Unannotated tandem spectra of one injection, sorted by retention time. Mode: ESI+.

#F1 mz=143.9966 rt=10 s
(84.9596 100)
(97.0075 11)
(102.0127 4)
(102.9699 12)
(120.0233 33)
(121.9659 5)
(122.0191 48)

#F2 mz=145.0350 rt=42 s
(84.9597 14)
(97.0076 5)
(103.0540 13)
(121.9661 8)
(122.0190 100)

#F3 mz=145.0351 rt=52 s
(84.9596 16)
(97.0076 7)
(118.0650 9)
(121.9663 6)
(122.0190 100)

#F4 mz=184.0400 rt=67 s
(70.9581 13)
(72.9372 24)
(84.9598 13)
(90.9475 17)
(113.9633 35)
(131.9744 4)
(160.9894 32)
(178.9998 100)

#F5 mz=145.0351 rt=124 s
(84.9598 14)
(97.0075 9)
(104.0085 4)
(121.9659 12)
(122.0190 100)

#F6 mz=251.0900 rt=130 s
(120.0805 100)
(180.1381 43)
(202.1116 36)
(232.9277 83)

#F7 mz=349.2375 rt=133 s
(70.0654 14)
(116.8861 6)
(283.2062 7)
(301.2158 13)
(349.2369 100)

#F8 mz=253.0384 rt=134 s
(64.0947 5)
(91.9094 7)
(194.0135 8)
(235.0280 45)
(253.0381 100)

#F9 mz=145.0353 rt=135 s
(84.9598 11)
(97.0078 7)
(121.9660 18)
(122.0191 100)

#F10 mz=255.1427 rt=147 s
(65.9388 1)
(83.0218 10)
(84.9597 2)
(115.1202 1)
(195.1100 22)
(196.1131 2)
(232.9283 5)
(255.1425 100)

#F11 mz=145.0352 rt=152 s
(84.9598 8)
(97.0076 7)
(121.9660 15)
(122.0191 100)

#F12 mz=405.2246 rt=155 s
(69.9371 1)
(70.0652 1)
(143.0240 1)
(173.8455 1)
(213.2698 1)
(220.9839 1)
(380.3612 1)
(387.2122 13)
(405.2242 100)

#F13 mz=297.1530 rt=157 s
(83.0218 5)
(92.0919 4)
(116.1380 4)
(119.1355 4)
(194.1148 46)
(232.9274 15)
(235.1774 4)
(237.1206 79)
(250.9390 5)
(297.1523 100)

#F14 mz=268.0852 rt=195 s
(156.0762 26)
(171.0328 5)
(209.0485 9)
(227.0589 50)
(245.0694 100)
(263.0800 32)

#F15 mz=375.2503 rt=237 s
(65.9245 5)
(81.0701 7)
(93.0691 7)
(246.1410 5)
(307.3342 6)
(375.2511 100)

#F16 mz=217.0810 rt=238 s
(62.9820 9)
(80.9479 19)
(87.9769 2)
(90.9764 8)
(157.0256 37)
(158.0289 3)
(217.0810 100)

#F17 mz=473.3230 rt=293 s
(109.1008 4)
(373.2050 6)
(391.2170 10)
(409.2247 53)
(410.2278 14)
(427.2357 100)
(428.2414 13)
(473.3232 84)

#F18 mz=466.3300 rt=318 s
(75.0264 100)
(92.0527 36)
(113.0312 5)
(177.1264 5)
(201.1644 5)
(427.8116 8)
(430.3089 9)
(453.5156 7)

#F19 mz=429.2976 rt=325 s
(58.0630 6)
(91.9120 8)
(164.1026 8)
(196.9117 8)
(203.1797 8)
(242.9506 8)
(268.9858 8)
(429.2942 100)

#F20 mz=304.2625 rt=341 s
(123.0438 100)
(163.0746 5)
(304.2628 28)

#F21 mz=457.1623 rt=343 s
(135.1171 5)
(415.2806 100)
(415.3266 5)
(416.2846 59)
(457.1640 16)

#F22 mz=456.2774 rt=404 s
(80.9479 81)
(134.0243 5)
(282.1969 5)
(338.7921 5)
(354.6523 5)
(415.2526 34)
(433.2620 100)
(434.2613 19)
(451.2741 56)

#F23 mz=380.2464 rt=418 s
(95.0779 4)
(321.2093 59)
(324.7432 5)
(339.1836 6)
(339.2206 100)
(340.2238 9)
(350.8521 5)
(357.2310 51)

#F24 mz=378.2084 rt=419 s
(81.8776 7)
(131.8650 9)
(335.1660 40)
(337.1815 100)
(338.1853 8)
(355.1910 48)

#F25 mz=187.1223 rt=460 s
(56.0161 4)
(83.0861 6)
(88.0218 25)
(122.9648 18)
(187.1225 100)

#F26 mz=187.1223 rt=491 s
(83.0852 3)
(88.0216 17)
(122.9642 15)
(187.1225 100)

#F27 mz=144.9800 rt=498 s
(62.9293 19)
(103.9553 14)
(121.9659 100)

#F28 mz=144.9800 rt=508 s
(62.9293 19)
(103.9553 14)
(121.9659 100)

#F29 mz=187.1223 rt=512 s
(60.8980 1)
(76.9613 1)
(83.0853 2)
(88.0213 10)
(122.9646 15)
(187.1226 100)

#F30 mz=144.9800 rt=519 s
(62.9293 18)
(103.9554 13)
(121.9659 100)
(144.9819 4)

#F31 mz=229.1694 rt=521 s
(228.1750 17)
(228.2315 13)
(228.2521 3)
(229.1453 9)
(229.1691 100)

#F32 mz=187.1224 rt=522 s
(83.0850 1)
(88.0214 6)
(88.0678 1)
(90.0477 1)
(122.9641 8)
(158.9485 1)
(167.8534 1)
(184.8439 2)
(187.1225 100)

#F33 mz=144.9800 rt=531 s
(62.9293 22)
(103.9554 13)
(121.9659 100)
(144.9818 4)

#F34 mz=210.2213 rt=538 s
(117.9598 8)
(119.9575 19)
(128.9505 100)
(146.9614 48)
(151.0483 7)
(168.0765 6)
(210.2212 93)

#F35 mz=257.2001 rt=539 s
(53.9946 4)
(87.9770 20)
(173.9885 22)
(257.2002 100)

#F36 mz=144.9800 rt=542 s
(62.9293 17)
(103.9554 12)
(120.9647 4)
(121.9660 100)
(144.9819 4)

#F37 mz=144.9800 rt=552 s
(62.9294 19)
(103.9554 11)
(121.9659 100)
(144.9818 5)

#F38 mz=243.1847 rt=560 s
(76.0812 4)
(202.0309 4)
(232.0550 4)
(243.1851 100)

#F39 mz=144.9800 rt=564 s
(62.9293 16)
(103.9554 13)
(121.9659 100)

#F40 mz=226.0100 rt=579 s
(57.9469 53)
(91.0543 100)
(103.0657 63)
(139.1507 60)

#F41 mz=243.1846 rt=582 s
(87.8804 6)
(122.9927 5)
(152.1080 5)
(233.9010 7)
(243.1858 100)

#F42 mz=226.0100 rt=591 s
(91.0546 99)
(109.1008 100)
(127.1025 71)
(178.1066 90)
(196.7720 81)
(201.1678 92)
(223.1111 73)

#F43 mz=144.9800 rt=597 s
(62.9294 19)
(103.9554 14)
(120.9650 5)
(121.9660 100)
(144.9822 5)

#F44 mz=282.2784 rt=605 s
(74.9155 4)
(282.2777 100)

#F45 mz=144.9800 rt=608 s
(62.9294 20)
(103.9554 12)
(121.9660 100)

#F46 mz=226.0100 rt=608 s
(56.0537 72)
(76.0951 89)
(183.0912 100)

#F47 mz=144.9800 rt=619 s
(62.9294 17)
(103.9555 13)
(121.9660 100)
(144.9817 5)

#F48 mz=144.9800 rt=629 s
(62.9294 19)
(103.9554 13)
(121.9660 100)
(144.9822 5)

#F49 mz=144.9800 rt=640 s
(62.9294 19)
(103.9555 11)
(121.9661 100)
(144.9820 5)

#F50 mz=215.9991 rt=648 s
(87.9771 100)
(173.9886 37)
(200.1451 17)

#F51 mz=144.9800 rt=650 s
(62.9294 16)
(103.9555 17)
(121.9660 100)
(144.9826 4)

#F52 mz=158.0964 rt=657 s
(76.9331 3)
(90.9764 33)
(102.0912 5)
(117.9593 6)
(135.9709 4)
(158.0964 100)

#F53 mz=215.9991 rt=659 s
(78.0804 10)
(86.9547 11)
(87.9769 100)
(173.9885 51)

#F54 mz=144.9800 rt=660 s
(62.9294 23)
(103.9554 16)
(121.9660 100)

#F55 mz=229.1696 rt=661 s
(69.9600 2)
(134.1721 2)
(229.1696 100)

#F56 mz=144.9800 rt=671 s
(62.9294 17)
(103.9554 11)
(121.9659 100)

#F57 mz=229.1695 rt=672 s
(57.0565 2)
(99.9130 2)
(229.1693 100)

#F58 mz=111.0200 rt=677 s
(64.9387 73)
(68.9731 73)
(69.0448 100)
(70.0654 87)
(90.9994 74)

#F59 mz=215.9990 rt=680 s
(77.8969 10)
(87.9768 100)
(90.1241 12)
(149.0297 12)
(173.9886 48)

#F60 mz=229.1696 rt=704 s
(50.0070 2)
(77.8833 2)
(83.0840 2)
(148.0869 2)
(182.1779 2)
(211.1261 5)
(229.1698 100)

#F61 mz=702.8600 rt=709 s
(90.9765 52)
(158.9639 60)
(226.9513 100)
(294.9386 5)
(362.9263 10)

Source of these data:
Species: Rattus
Instrument: Q Exactive
Study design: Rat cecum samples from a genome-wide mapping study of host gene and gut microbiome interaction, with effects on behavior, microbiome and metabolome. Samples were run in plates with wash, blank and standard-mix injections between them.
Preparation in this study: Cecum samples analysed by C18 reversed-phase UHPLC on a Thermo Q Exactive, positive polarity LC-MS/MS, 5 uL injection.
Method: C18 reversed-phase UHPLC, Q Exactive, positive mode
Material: cecum
Study: SEED - Rat Cecum
Tags: SEED, CMI, rat, cecum
Accession: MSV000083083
